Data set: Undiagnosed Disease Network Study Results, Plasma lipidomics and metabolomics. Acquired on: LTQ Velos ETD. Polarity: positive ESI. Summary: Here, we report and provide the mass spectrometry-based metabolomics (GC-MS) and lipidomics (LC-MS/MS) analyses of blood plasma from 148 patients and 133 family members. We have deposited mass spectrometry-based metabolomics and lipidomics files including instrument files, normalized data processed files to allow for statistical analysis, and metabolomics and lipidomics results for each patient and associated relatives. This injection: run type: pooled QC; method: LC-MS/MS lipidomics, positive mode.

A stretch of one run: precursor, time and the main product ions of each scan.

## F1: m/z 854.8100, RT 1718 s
581.510:100 580.541:81 552.510:53 553.483:52 579.551:23 551.508:17

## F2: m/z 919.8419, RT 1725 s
620.583:100 619.590:43 604.531:30 592.577:28 632.560:23 902.775:21 603.527:20 618.635:16 606.553:14 646.565:13 591.543:10 605.616:9 631.638:8 617.601:8 578.577:6 577.519:5 645.554:5

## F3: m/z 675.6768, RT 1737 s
306.151:100 369.251:92 305.175:54 307.244:24 658.491:11 370.379:6 657.502:4 545.320:4

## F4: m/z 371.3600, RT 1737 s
244.183:100 260.195:77 258.249:73 274.273:64 288.283:60 161.042:51 216.163:51 243.180:50 234.218:49 230.195:46 259.213:46 162.086:42 190.113:39 204.217:39 135.151:36 148.082:36 176.101:32 245.228:32 136.105:32 147.036:31 257.250:31 189.150:30 163.129:29 273.262:29 220.235:29 203.205:28 261.227:28 175.127:28 215.166:28 314.310:27 229.180:26 150.101:25 233.265:24 287.297:24 149.106:24 248.228:23

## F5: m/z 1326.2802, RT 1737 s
1308.310:100 1296.261:61 1307.536:41 777.726:30 1314.094:26 1289.097:23 1270.046:23 1286.455:22 938.192:22 1240.992:19 1044.927:18 1296.910:16 795.479:16 1061.532:14 1270.695:12 1273.175:11 1267.899:11 1284.969:9 1267.101:7

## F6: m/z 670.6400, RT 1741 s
303.226:100 370.382:77 369.425:44 371.443:35 652.746:23 653.645:15 583.423:9 397.444:6 486.424:5 541.277:5 610.387:5 476.358:4

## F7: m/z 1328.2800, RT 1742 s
1279.104:100 1280.776:96 1267.797:95 924.912:93 1149.279:73 980.998:72 1056.300:71 1132.261:62 1282.890:61 1266.065:59 640.575:54 507.259:52 988.691:51 1121.058:51 1109.864:46 1281.939:43 1105.017:43 965.952:42 1269.986:42 1226.195:40 763.579:40 1237.153:35 1087.807:34 1284.590:33 1252.277:33 530.229:31 1311.151:30 643.549:30 485.881:27 632.398:23 1279.949:23 1300.440:22 534.191:22 1218.181:22 1133.928:18 1196.933:17

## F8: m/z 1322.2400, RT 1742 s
1304.116:100 1285.724:66 1025.739:54 1292.147:49 815.564:43 355.046:38 1305.009:38 1279.619:38 1313.868:37 1290.805:35 1268.437:30 945.804:29 1260.224:25 1266.729:23 1162.122:21 1263.078:20 1269.140:18 1267.499:18 1264.225:18 1236.917:17 847.545:15 1082.123:14 1309.340:14 1261.861:13 999.629:13 1127.730:13 1280.881:11 1011.804:11 867.694:10 1112.885:10 825.487:9 1189.112:6 807.454:6 1254.942:4

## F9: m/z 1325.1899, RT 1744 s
1295.141:100 1307.914:83 1137.817:46 1308.899:36 1067.498:28 1110.896:27 1296.792:25 1265.802:24 1264.330:23 1237.020:22 1248.643:22 1124.092:21 674.607:19 673.611:17 1267.154:16 1279.125:15 922.289:14 1062.662:13 817.374:13 1313.721:12 747.845:8 1307.297:7 1283.813:5

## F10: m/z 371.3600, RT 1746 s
244.122:100 260.156:64 288.194:57 245.142:55 258.243:55 234.152:55 274.215:49 162.050:48 216.099:45 289.302:43 261.176:42 204.109:41 259.141:41 190.075:40 135.987:38 134.989:37 243.142:37 230.121:34 161.057:33 176.100:32 148.024:31 147.005:30 205.146:29 163.050:28 206.076:27 235.156:27 217.109:26 203.120:25 149.045:25 314.287:25 220.105:23 175.066:23 219.143:23 150.034:23 287.175:22 275.240:22

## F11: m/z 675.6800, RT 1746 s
306.249:100 305.245:78 307.251:32 370.356:25 371.360:17 369.355:13 161.133:11 147.116:10 162.135:8 176.151:6 327.988:6 545.782:6 517.672:6 527.573:6 508.653:5 364.038:5 166.904:5 220.995:5 100.983:5 300.863:5 126.152:5 163.012:4 280.997:4 99.138:4

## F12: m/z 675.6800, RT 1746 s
306.187:100 305.169:67 307.255:31 369.299:10 370.361:5

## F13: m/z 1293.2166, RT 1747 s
1041.736:100 1039.826:27 1238.105:24 1275.218:23 1059.748:17 831.645:14 1264.254:14 1231.732:13 897.067:12 1063.202:12 1276.632:12 1161.941:11 545.529:11 1279.041:10 1134.136:10 839.701:10 577.736:9 1262.559:9 1095.884:9 880.048:9 1235.231:8 1053.559:8 1039.064:8 1081.790:8 920.890:8 1248.217:7 1140.508:7 781.662:7 1079.229:7 1256.070:7 1215.125:6 1153.803:6 1224.419:6 1049.958:6 1233.085:5 1141.629:5

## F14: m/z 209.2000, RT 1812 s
148.977:100 190.974:88 167.006:59 182.180:14 139.174:11

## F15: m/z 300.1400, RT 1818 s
283.142:100 138.009:19 191.037:18 282.086:17 245.007:10 156.089:9 235.930:9 159.980:4

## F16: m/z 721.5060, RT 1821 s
703.561:100 595.256:61 702.754:46 704.615:45 636.600:36 661.509:31 597.532:31 663.382:28 585.070:26 591.310:24 658.649:24 660.711:22 685.553:19 387.135:19 662.690:14 449.010:14 443.262:12 373.219:12 607.388:12 679.335:11 531.220:11 585.889:11 603.390:11 442.202:11 491.356:11 492.356:11 592.390:10 686.661:10 283.323:10 675.329:10 464.840:10 417.470:10 647.913:9 477.301:9 617.567:9 713.450:8

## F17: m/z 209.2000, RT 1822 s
148.993:100 190.971:85 166.996:45 182.171:13 139.048:12

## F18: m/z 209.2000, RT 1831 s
148.938:100 190.905:86 166.899:46 182.124:15 139.050:10

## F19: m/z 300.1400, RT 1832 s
283.200:100 282.214:92 168.144:13 212.994:12 150.020:12 242.027:12 273.264:9 186.956:8 265.109:7 239.893:6 241.096:5

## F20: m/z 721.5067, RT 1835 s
703.524:100 595.400:54 636.307:50 704.511:45 661.436:44 663.313:37 702.727:28 585.264:26 685.187:21 637.196:21 469.246:20 660.729:19 662.453:19 686.416:18 712.241:18 255.126:17 603.328:16 607.219:16 689.363:16 605.135:15 597.441:15 675.498:14 591.160:13 594.689:11 668.740:11 534.365:11 503.364:11 531.302:11 608.232:10 632.412:10 533.459:9 593.498:9 575.526:9 694.575:8 443.181:8 581.477:8

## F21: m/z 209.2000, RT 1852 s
148.970:100 190.967:88 166.951:55 182.139:10 139.149:9

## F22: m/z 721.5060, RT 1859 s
371.161:100 469.190:61 357.148:47 197.079:42 107.967:31 184.072:31 309.166:30 524.616:27 123.042:27 492.125:26 316.264:25 467.397:24 596.752:24 237.842:24 467.104:23 192.129:23 488.926:22 200.960:22 208.911:22 468.494:20 132.059:20 413.205:19

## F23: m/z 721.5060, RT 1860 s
595.397:100 703.518:97 661.372:92 704.472:80 636.531:65 663.350:63 586.040:51 702.515:41 662.381:37 594.752:30 547.108:28 483.461:25 585.115:24 685.578:24 597.546:24 675.593:22 633.509:21 591.484:20 477.248:20 664.051:18 469.199:17 679.242:17 677.294:16 397.263:16 699.029:15 359.094:15 531.449:15 669.571:15 533.496:15 607.354:14 443.393:14 635.448:14 461.349:14 427.267:13 694.662:13 664.723:13

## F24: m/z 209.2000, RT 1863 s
148.964:100 190.918:89 166.998:50 139.038:10 182.119:10

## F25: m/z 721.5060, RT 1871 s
721.514:100 703.579:46 661.305:40 702.736:31 595.362:28 636.254:25 663.396:20 704.550:18 662.362:15 597.686:15 675.670:12 585.195:12 647.331:11 691.491:10 591.485:9 608.079:8 685.652:7 383.173:7 637.113:7 387.237:7 586.156:7 533.451:7 694.797:7 323.210:6 529.296:6 489.344:6 385.208:6 607.085:6 443.307:6 594.082:5 371.153:5 509.260:5 450.033:5 679.047:5 507.171:5 653.411:5

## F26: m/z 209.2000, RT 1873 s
149.002:100 190.988:93 166.963:58 139.065:15 182.196:12

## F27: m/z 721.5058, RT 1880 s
371.162:100 184.074:85 357.148:75 469.197:56 595.334:48 123.042:40 372.166:39 477.832:37 385.173:36 705.406:30 310.887:30 173.865:30 561.438:30 415.317:29 181.084:27 462.783:26 188.103:26 92.937:25 238.988:24

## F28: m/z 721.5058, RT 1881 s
703.545:100 661.550:87 595.329:65 702.553:65 636.131:48 597.421:41 704.534:34 663.217:32 685.530:30 660.535:22 637.040:22 633.236:19 694.645:18 469.314:15 533.447:15 603.503:15 585.213:14 465.319:14 647.425:14 373.153:13 643.589:13 464.171:12 662.317:12 387.062:12 397.237:11 391.105:11 184.028:11 403.212:11 675.577:11 607.195:11 644.964:11 627.179:10 605.589:10 482.370:10 586.147:10 560.826:9

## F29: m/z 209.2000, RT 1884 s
148.920:100 190.931:91 166.947:55 182.151:9 139.056:8

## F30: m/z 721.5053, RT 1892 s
595.267:100 703.686:100 636.332:92 661.510:81 702.591:67 662.921:55 660.513:34 704.514:34 533.355:33 585.095:32 597.433:28 647.536:23 559.195:22 443.304:21 580.865:21 685.488:21 675.476:20 591.219:17 659.519:16 549.121:16 527.557:16 575.513:15 633.161:15 607.043:15 469.296:15 663.828:15 283.278:14 649.031:13 531.126:13 464.347:13 585.951:12 397.371:12 645.542:12 677.282:12 477.392:12 423.347:12

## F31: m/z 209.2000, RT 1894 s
148.950:100 190.995:94 166.908:54 139.043:9 182.219:9

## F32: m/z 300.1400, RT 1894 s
264.288:100 282.214:72 259.031:63 240.303:45 123.099:39 242.206:37 237.020:22 114.136:19 185.207:16 256.921:14 258.019:14 284.219:11 253.102:7 200.042:5 247.150:4

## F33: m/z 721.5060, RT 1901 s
371.162:100 357.144:48 184.073:43 197.079:37 469.194:36 595.339:36 372.168:28 211.920:25 107.966:24 255.117:24 656.151:23 682.872:23 130.845:23 332.250:22 190.870:21 648.692:21 115.050:20

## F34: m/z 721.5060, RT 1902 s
703.753:100 595.250:68 661.598:57 636.434:50 584.826:43 702.689:42 597.657:27 686.714:26 663.333:25 633.642:24 637.211:23 662.530:19 443.151:17 678.271:16 659.425:16 469.401:15 707.220:14 647.462:14 635.552:13 489.510:13 660.676:13 559.333:13 351.254:13 639.449:13 704.661:13 685.810:13 607.217:12 563.358:12 371.199:12 529.460:11 283.249:11 373.223:11 648.918:11 397.290:11 644.778:11 531.239:10

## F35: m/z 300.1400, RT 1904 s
283.188:100 114.139:21 128.083:18 272.197:11 167.966:6 243.230:6 240.931:5

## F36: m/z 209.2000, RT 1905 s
149.003:100 190.990:97 167.013:55 182.191:12 139.063:10

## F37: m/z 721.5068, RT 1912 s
371.165:100 357.149:62 184.074:61 372.167:61 595.338:57 343.055:42 465.549:35 385.175:35 289.895:34 220.824:32 528.990:29 387.145:29 125.971:29 428.464:28 294.945:27 168.082:27 667.630:26 349.931:26 545.417:25 161.892:25 262.769:25

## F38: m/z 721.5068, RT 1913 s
721.505:100 703.715:61 661.367:45 595.365:39 636.303:26 591.454:24 702.723:20 586.109:20 704.617:20 663.439:14 585.174:13 633.405:12 597.626:12 648.632:12 662.631:12 533.444:11 637.064:10 587.473:10 686.108:9 469.245:9 388.276:8 715.308:8 647.506:8 443.335:8 677.584:7 439.427:7 559.322:7 665.338:7 659.475:7 419.194:7 442.281:7 283.226:7 251.243:7 571.386:6 685.109:6 395.288:6

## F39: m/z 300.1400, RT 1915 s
282.135:100 283.187:59 258.885:24 125.006:20 240.934:15 106.085:15 258.080:15 272.264:13 255.215:8 239.186:7 218.835:7 162.074:7 200.121:6

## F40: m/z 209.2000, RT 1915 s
148.982:100 190.999:97 166.991:54 182.188:16 139.142:16
